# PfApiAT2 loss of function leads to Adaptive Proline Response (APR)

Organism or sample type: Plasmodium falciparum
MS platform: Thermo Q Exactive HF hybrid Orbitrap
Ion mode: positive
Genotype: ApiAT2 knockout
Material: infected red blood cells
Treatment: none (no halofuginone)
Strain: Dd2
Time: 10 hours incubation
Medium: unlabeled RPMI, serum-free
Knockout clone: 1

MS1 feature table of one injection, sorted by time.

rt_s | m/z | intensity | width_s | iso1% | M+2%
859 | 722.236 | 3.7e5 | 2 | - | -
859 | 796.366 | 3.2e5 | 2 | - | -
859 | 722.097 | 3.1e5 | 3 | - | -
859 | 794.417 | 3.0e5 | 1 | - | -
859 | 658.741 | 2.4e5 | 4 | - | -
859 | 720.377 | 3.2e5 | 3 | - | -
859 | 723.379 | 2.8e5 | 2 | - | -
860 | 722.333 | 3.4e5 | 4 | - | -
860 | 690.269 | 2.6e5 | 2 | - | -
860 | 798.578 | 2.5e5 | 3 | - | -
860 | 721.000 | 2.4e5 | 2 | - | -
860 | 721.666 | 2.3e5 | 4 | 61 | -
861 | 796.210 | 4.1e5 | 2 | - | -
861 | 756.547 | 2.4e5 | 6 | - | -
862 | 797.370 | 3.7e5 | 3 | - | -
862 | 721.572 | 3.2e5 | 4 | - | -
862 | 797.998 | 2.6e5 | 5 | - | -
862 | 756.496 | 2.7e5 | 3 | - | -
863 | 688.500 | 4.1e5 | 2 | - | -
863 | 722.334 | 3.4e5 | 3 | - | -
863 | 758.248 | 2.6e5 | 4 | - | -
863 | 720.521 | 2.6e5 | 1 | - | -
863 | 798.419 | 2.3e5 | 3 | - | -
864 | 186.213 | 2.7e5 | 7 | - | -
864 | 758.549 | 3.2e5 | 2 | - | -
864 | 186.230 | 3.0e5 | 7 | - | -
864 | 758.198 | 2.4e5 | 3 | - | -
865 | 722.477 | 3.8e5 | 2 | - | -
865 | 757.599 | 3.5e5 | 2 | 59 | -
865 | 186.229 | 2.7e5 | 9 | - | -
865 | 757.449 | 5.4e5 | 2 | - | -
865 | 688.410 | 4.8e5 | 2 | - | -
865 | 214.079 | 3.8e5 | 32 | - | -
865 | 798.104 | 2.7e5 | 3 | - | -
866 | 721.477 | 3.5e5 | 2 | - | -
866 | 759.296 | 2.7e5 | 4 | - | -
866 | 757.651 | 2.5e5 | 4 | - | -
867 | 758.449 | 3.8e5 | 1 | - | -
867 | 757.249 | 6.2e5 | 2 | - | -
868 | 757.098 | 4.7e5 | 1 | - | -
